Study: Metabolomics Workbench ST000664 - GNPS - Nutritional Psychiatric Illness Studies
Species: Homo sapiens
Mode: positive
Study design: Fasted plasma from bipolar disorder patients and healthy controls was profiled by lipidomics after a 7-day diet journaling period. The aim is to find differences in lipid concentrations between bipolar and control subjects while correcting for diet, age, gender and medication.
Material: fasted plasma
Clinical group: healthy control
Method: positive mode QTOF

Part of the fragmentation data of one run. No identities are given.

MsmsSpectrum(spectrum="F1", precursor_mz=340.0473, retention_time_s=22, Mz=[179.0411,181.0390,177.0452,287.0412,323.0964,88.0635,71.0379,234.0419,90.0596,232.0400,73.0362,323.1131,176.0656,286.9456], rel=[999,355,318,303,168,150,121,113,100,64,59,47,42,36])

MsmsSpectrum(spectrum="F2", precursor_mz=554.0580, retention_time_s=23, Mz=[517.8399,214.8393,212.8380,112.8952,229.8655,394.8960,288.7708,341.7720,339.7815,212.8468,114.8888,443.9037,304.7385,286.7627], rel=[999,402,320,311,222,218,186,135,135,107,78,77,64,62])

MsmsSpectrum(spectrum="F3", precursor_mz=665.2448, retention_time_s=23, Mz=[665.2375,647.2296,315.1322,443.1505,566.9279,482.9307,587.2377,318.9142,270.8325,218.9435,292.8794,112.8940,500.7017,387.0031], rel=[999,619,439,275,268,235,230,215,215,193,193,187,173,163])

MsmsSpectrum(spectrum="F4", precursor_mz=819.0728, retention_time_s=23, Mz=[294.8742,720.8613,638.8587,540.8791,292.8726,556.8619,474.8534,458.8764,376.9296,316.9196,300.9437,456.8925,302.9483,736.8585], rel=[999,796,738,727,695,470,465,448,328,318,306,305,304,277])

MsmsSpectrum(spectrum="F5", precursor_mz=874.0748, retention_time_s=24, Mz=[292.8766,693.8552,316.9215,497.8892,775.8757,578.9125,317.9293,294.8715,496.9033,300.9525,136.9437,595.8871,414.8932,792.6438], rel=[999,725,613,563,512,497,450,374,351,319,309,308,280,258])

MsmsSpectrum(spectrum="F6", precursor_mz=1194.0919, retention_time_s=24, Mz=[1194.0968,316.9172,334.8837,1144.6360,234.9150,818.6738,512.8583,136.9411,294.8699,332.8962,235.9155,292.8775], rel=[999,772,605,559,488,473,374,362,284,264,254,71])

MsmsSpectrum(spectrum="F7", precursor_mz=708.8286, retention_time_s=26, Mz=[610.8497,512.8749,332.8941,316.9198,708.8259,234.9169,414.8982,136.9389,218.9424,528.8489,430.8718,511.2367,608.8961,626.8351], rel=[999,925,672,598,591,547,474,217,168,153,109,16,16,14])

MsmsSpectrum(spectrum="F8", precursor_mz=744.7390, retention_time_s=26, Mz=[744.7397,292.8766,488.8237,646.7744,318.9148,316.9200,564.7523,580.8953,562.9382,294.8710,368.8621,450.8680,136.9389,466.7873], rel=[999,598,475,444,425,395,360,359,346,321,311,310,296,292])

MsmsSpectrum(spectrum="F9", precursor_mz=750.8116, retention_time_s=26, Mz=[750.8056,292.8760,570.8297,472.8560,652.8295,554.8592,316.9215,234.9156,308.8517,332.8935,300.9455,586.8090,456.8800,488.8284], rel=[999,648,589,480,369,361,195,189,189,162,149,128,119,108])

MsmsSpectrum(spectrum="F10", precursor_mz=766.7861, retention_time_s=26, Mz=[766.7852,292.8756,570.8279,488.8279,586.8069,668.8123,472.8532,308.8496,316.9200,234.9175,390.8505,332.8947,414.8959,136.9398], rel=[999,854,617,585,487,446,416,326,258,252,215,187,134,131])

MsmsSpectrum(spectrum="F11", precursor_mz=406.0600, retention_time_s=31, Mz=[389.1858,346.0224,406.0600,105.0702,121.0651,122.0681,269.1254,106.0734,284.0199,388.1822,200.0562,302.0291,268.1313,348.1180], rel=[999,857,644,248,183,159,129,118,88,88,85,80,77,59])

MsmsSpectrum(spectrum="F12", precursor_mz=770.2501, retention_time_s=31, Mz=[425.1355,384.0777,770.2474], rel=[999,120,102])

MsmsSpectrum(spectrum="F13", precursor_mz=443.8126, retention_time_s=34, Mz=[383.9769,399.1698,383.9596,426.3203,405.9621,441.8381,407.9612,369.1151,293.9691,400.1695,384.0042,426.2992,337.9603,59.0513], rel=[999,664,550,503,223,186,179,170,152,133,130,92,81,57])

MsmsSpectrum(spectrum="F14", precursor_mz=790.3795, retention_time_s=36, Mz=[414.2147,415.2184,387.1796,404.2055,790.3788,267.1221,105.0703], rel=[999,975,258,147,31,21,16])

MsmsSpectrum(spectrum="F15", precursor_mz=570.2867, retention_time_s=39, Mz=[570.2870,195.0355,116.9670,535.3942,371.2274,376.2617,134.9805,376.2800,156.1094,152.9880,553.4420], rel=[999,899,123,28,24,21,18,13,12,11,11])

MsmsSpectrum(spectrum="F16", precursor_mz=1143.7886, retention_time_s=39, Mz=[393.2862,768.5377,376.2592,751.5100,1143.7893], rel=[999,803,539,313,194])

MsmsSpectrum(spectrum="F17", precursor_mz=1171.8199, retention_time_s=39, Mz=[421.3165,796.5659,376.2571,1171.8132,393.2873,751.5125], rel=[999,418,270,139,109,40])

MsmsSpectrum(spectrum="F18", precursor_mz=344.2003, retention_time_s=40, Mz=[327.0759,59.0622,286.1446,85.0284,285.2051,201.0527,327.2020,174.9901,241.2422,327.0067,309.1983,233.0359,187.0290,328.3418], rel=[999,670,556,367,323,197,170,91,78,78,76,66,59,52])

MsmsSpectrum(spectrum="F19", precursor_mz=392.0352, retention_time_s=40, Mz=[332.0434,376.2481,252.0338,288.0586,375.2417,207.0415,376.2741,225.0523,211.0983,331.9679,85.0328,113.0638], rel=[999,307,288,269,197,163,132,102,99,82,31,24])

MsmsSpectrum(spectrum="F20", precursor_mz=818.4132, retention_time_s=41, Mz=[415.2120,432.2375,818.4067,387.1795,404.2057,119.0866,281.1396,376.2625,135.0804,277.1159,415.2594,414.2211,267.1273,413.8748], rel=[999,548,323,245,130,102,57,45,41,21,19,19,15,13])

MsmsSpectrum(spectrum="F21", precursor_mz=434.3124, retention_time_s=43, Mz=[434.3118,59.0627,417.2149,119.0855,120.0889,376.2591,135.0801,136.0836,283.1445,121.0922,282.1411], rel=[999,190,159,46,29,26,20,13,9,8,6])

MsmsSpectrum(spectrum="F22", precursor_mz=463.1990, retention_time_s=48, Mz=[463.2010,59.0624,407.1016,376.2519,342.0191,427.3253,430.0941,351.0423,446.1355,445.3147,446.2201,376.2723,88.0774,445.3367], rel=[999,510,291,258,239,155,142,104,90,76,59,54,52,47])

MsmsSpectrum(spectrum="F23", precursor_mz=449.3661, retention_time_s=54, Mz=[393.0856,337.0235,260.9937,431.3505,449.3691,403.3533,147.1158,391.1528,195.0291,59.0614,413.3561,376.2537,163.0134,305.2078], rel=[999,399,156,132,89,61,43,40,34,33,25,23,22,21])

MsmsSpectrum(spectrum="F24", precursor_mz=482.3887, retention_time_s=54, Mz=[447.3480,429.3363,465.3605,401.3389,411.3289,283.1762,195.0362,387.3281,133.0843,279.2271,177.1106,393.3152,305.2413,315.2306], rel=[999,948,714,456,441,438,174,117,95,91,75,71,63,59])

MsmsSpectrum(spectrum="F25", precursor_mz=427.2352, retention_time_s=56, Mz=[427.2341,59.0622,391.3240,391.3477,409.3339,373.3011,410.2908,324.3234,326.1535,409.3508,262.9889,232.9831,410.3090,363.3176], rel=[999,353,82,62,40,29,20,19,18,17,16,15,15,14])

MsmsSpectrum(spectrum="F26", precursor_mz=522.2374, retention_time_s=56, Mz=[449.1471,393.0854,522.2351,337.0222,505.2155,260.9917,466.1695,265.1040], rel=[999,385,119,107,80,57,16,12])

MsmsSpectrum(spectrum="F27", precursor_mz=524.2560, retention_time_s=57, Mz=[451.1632,395.1010,331.1293,524.2537,433.1523,387.1917,377.0920,507.2255,339.0383,175.0172,450.1482,275.0688,321.0291,165.0302], rel=[999,226,127,89,75,75,64,62,21,17,16,11,11,10])

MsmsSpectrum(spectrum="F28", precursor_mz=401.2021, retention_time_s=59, Mz=[59.0626,356.1721,240.2316,239.1216,365.3004,289.0893,341.0854,296.9615], rel=[999,334,196,157,145,86,70,44])

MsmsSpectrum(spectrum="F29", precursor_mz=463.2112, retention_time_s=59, Mz=[463.2119,59.0631,342.0191,376.2568,430.0977,417.3331,446.1180,341.0158,360.0150,446.1389,380.9479,195.0340], rel=[999,260,168,117,80,79,52,51,42,35,32,23])

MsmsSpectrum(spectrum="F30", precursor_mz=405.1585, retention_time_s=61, Mz=[349.0966,405.1596,388.1848,293.0292,175.0132,59.0635,347.1592,346.0100,91.0561,388.2241,105.0739,121.0616,122.0669,195.0347], rel=[999,407,323,319,189,163,120,115,97,94,93,85,79,73])

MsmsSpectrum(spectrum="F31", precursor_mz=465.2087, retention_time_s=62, Mz=[465.2071,429.3411,447.3518,59.0630,411.3238,195.0426,448.2001,404.9419,349.1025,331.2581,448.1060,420.8620,313.2475,293.2349], rel=[999,323,296,210,77,62,54,51,48,46,40,39,34,33])

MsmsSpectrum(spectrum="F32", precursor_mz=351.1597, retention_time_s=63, Mz=[277.0846,193.0656,259.0726,351.1609,233.0626,231.0790,133.0280,221.0916,165.0656,295.1025,149.0312,95.0896,233.0965,148.8898], rel=[999,647,336,240,209,176,131,116,110,91,74,59,46,46])

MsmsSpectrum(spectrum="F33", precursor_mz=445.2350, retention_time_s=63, Mz=[445.2336,59.0618,341.0141,392.3138,429.0799,283.1556,195.0344,385.3195,265.1544,289.1504,359.0515,265.1377,220.9033,147.0641], rel=[999,372,121,74,63,44,36,34,26,22,16,14,13,10])

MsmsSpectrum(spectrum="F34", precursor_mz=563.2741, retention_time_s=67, Mz=[563.2736,59.0629,503.3048,501.2808,466.3865,355.0115,230.8842,545.2835,441.3146], rel=[999,121,43,21,21,18,11,6,5])

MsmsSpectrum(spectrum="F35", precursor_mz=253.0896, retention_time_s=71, Mz=[195.0347,116.9673,59.0624,134.9779,152.9868,197.1185,114.9531,88.9368,92.9328,118.9849], rel=[999,698,441,72,22,20,17,15,13,11])

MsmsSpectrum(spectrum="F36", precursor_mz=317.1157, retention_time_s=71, Mz=[317.1173,256.9632,282.2495,196.9125,264.2386,300.2646,274.9710,246.2292,214.9585,98.9758,81.0716], rel=[999,287,235,136,93,79,76,36,25,23,21])

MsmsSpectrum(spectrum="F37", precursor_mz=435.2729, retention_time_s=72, Mz=[193.0136,305.1363,323.1457,435.2714,390.2339,165.0151,314.9891,417.3442,389.3551,211.0250,256.9692,113.1256,305.1091,59.0617], rel=[999,819,223,98,92,63,61,40,39,28,24,21,17,17])

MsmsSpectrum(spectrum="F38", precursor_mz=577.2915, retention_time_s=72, Mz=[577.2894,59.0620,560.3716,133.0841,195.0347,279.1656,560.4130,517.1480,278.2184], rel=[999,110,84,37,36,32,30,15,11])

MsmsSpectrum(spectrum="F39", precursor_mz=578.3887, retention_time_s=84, Mz=[520.3385,451.1639,184.0726,578.3884,561.2668,395.0988,502.3265,104.1070,498.4182,479.1859], rel=[999,136,109,85,73,45,34,24,15,13])

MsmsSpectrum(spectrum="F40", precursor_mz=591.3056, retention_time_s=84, Mz=[591.3134,574.3990,291.2314,448.2589,533.3497,393.0860,532.2473,89.0582,133.0870,59.0619,336.2746,574.2479,292.2337,222.1512], rel=[999,501,97,78,66,60,58,53,51,50,49,48,45,45])

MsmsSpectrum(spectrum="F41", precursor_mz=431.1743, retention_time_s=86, Mz=[431.1752,237.0840,195.0371,375.1119,223.0544,116.9671,159.0825,243.0141,319.0578,279.1108,215.1354,271.2060,83.0535,147.1097], rel=[999,267,164,112,57,48,44,35,35,29,23,19,18,14])

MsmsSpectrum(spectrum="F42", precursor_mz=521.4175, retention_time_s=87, Mz=[184.0732,503.3313,185.0764,104.1074,124.9999,105.1100,86.0971,338.2777,519.6765], rel=[999,497,278,219,69,60,49,38,32])

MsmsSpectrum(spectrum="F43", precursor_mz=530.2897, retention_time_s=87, Mz=[389.2653,530.2878,477.3902,495.4117,281.2500,269.2194,103.0414,157.0485,299.2556,317.2663,471.2544,119.0870,215.1561,225.1847], rel=[999,935,104,91,65,54,54,54,52,39,33,31,31,30])

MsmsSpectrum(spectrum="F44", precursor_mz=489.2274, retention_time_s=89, Mz=[489.2261,59.0627,105.0708,195.0367,237.0842,119.0507,383.1514,412.1541,295.1974,431.1717,217.0171,369.1573,249.1071,303.2304], rel=[999,241,197,78,67,65,57,39,33,30,29,28,26,25])

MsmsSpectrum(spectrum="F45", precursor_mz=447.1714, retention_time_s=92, Mz=[447.1689,267.1626,327.1841,195.0350,285.1729,259.0135,391.1074,253.0897,223.0524,147.1156,345.1931,387.2079,335.0439,387.2357], rel=[999,258,123,80,79,77,64,54,39,38,27,23,22,19])

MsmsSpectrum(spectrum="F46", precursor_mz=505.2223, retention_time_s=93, Mz=[505.2198,59.0624,364.2899,195.0354,444.9985,449.1145,446.2513,488.3823,503.6152,469.4248,445.2776,319.2129,425.1393,488.3405], rel=[999,358,38,32,31,25,23,19,19,18,17,16,13,12])

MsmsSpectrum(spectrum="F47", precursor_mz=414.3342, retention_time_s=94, Mz=[414.3349,397.2939,271.1527,397.3194,121.0628,165.0917,291.2290,361.3125,209.1176,253.1451,98.0924,89.0624], rel=[999,117,114,17,14,10,8,7,7,7,6,6])

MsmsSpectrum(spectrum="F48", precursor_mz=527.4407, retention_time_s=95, Mz=[527.4415,59.0620,469.1512,510.4231,327.1955,491.3173,89.0631,386.2724,133.0842,328.2031,467.1963,221.1406,133.0990,177.1127], rel=[999,370,99,73,52,43,30,25,15,14,14,14,14,13])

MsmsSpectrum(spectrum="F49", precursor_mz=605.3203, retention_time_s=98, Mz=[547.3583,605.3214,217.0176,411.0468,546.3522,529.3508,184.0723,588.4223,520.3174,59.0620,545.3236,518.3293,185.0742,545.3813], rel=[999,913,421,319,139,81,68,64,47,47,35,34,34,29])

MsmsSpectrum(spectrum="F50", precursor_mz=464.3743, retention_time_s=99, Mz=[447.1675,223.1685,447.3447,429.3410,401.3333,411.3277,431.0884,391.1107,163.1457,205.1573,343.0211,319.2638,95.0876,145.1002], rel=[999,521,473,282,216,163,113,108,101,77,67,65,59,58])

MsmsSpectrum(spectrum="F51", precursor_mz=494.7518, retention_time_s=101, Mz=[435.1779,184.0694,477.2193,300.2857,422.3570,476.3132,229.0092,300.3037,104.1064,165.0245,59.0693,217.0188], rel=[999,466,341,271,257,227,189,162,96,80,72,46])

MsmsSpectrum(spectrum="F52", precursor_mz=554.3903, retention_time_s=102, Mz=[496.3403,184.0739,554.3934,478.3315,104.1080], rel=[999,133,106,70,31])

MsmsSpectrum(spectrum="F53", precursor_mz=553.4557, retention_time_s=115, Mz=[553.4537,59.0633,536.3963,497.0831,491.3103,499.4411,493.2189,184.0752,195.0332,518.3832,535.4041,518.4374,511.3088,433.1266], rel=[999,230,159,111,55,43,43,38,34,33,26,25,25,23])

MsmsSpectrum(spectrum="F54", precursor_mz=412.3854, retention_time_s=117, Mz=[412.3828,59.0621,217.0202,218.0225,232.9836,100.1163,115.0751,359.2927,327.2101,293.0048,149.0224,352.0279,295.0825,250.9932], rel=[999,962,836,543,115,83,65,57,55,52,37,28,26,24])

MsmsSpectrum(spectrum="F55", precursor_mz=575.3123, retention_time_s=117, Mz=[575.3076,59.0624,557.4645,294.9928,515.2328,539.3790,515.2072,463.3347,459.1609,279.2359,389.3336,305.2529,539.4274,237.0837], rel=[999,104,77,43,31,23,23,21,21,21,20,17,17,15])

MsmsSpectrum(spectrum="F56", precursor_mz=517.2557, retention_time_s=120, Mz=[517.2570,119.0872,323.1896,435.1770,119.0501,133.0645,457.0056,236.9783,237.1478,59.0684,239.1570,195.0386,217.0111,235.1411], rel=[999,193,96,84,63,62,61,46,44,40,36,35,34,26])

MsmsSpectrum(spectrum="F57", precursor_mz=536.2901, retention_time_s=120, Mz=[435.1667,229.0010,491.2241,536.2946,519.2585,501.4044,183.0428,281.0488,379.1004,165.0291,491.2522,501.3803,519.3932,476.2437], rel=[999,283,182,165,125,112,87,67,55,43,40,38,34,32])

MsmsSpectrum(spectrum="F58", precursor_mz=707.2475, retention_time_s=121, Mz=[707.2460,457.1467,427.0110,513.2144,445.0256,324.9040,217.0178,445.0114,513.3447,232.9827,510.3592,184.0734,647.2847,146.8760], rel=[999,570,564,361,76,61,53,43,32,30,28,26,22,21])

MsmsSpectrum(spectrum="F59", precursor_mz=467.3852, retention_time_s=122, Mz=[467.3806,59.0622,432.3525,409.3816,404.3602,450.3744,414.3548,450.3582,414.3376,279.2133,279.2558,432.3383,179.1824,390.3365], rel=[999,373,277,274,203,198,130,104,50,49,49,41,39,39])

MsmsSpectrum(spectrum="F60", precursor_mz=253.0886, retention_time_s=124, Mz=[195.0365,116.9678,59.0627,253.0920,134.9788,114.9532,152.9889,88.9372], rel=[999,764,446,100,74,32,29,28])
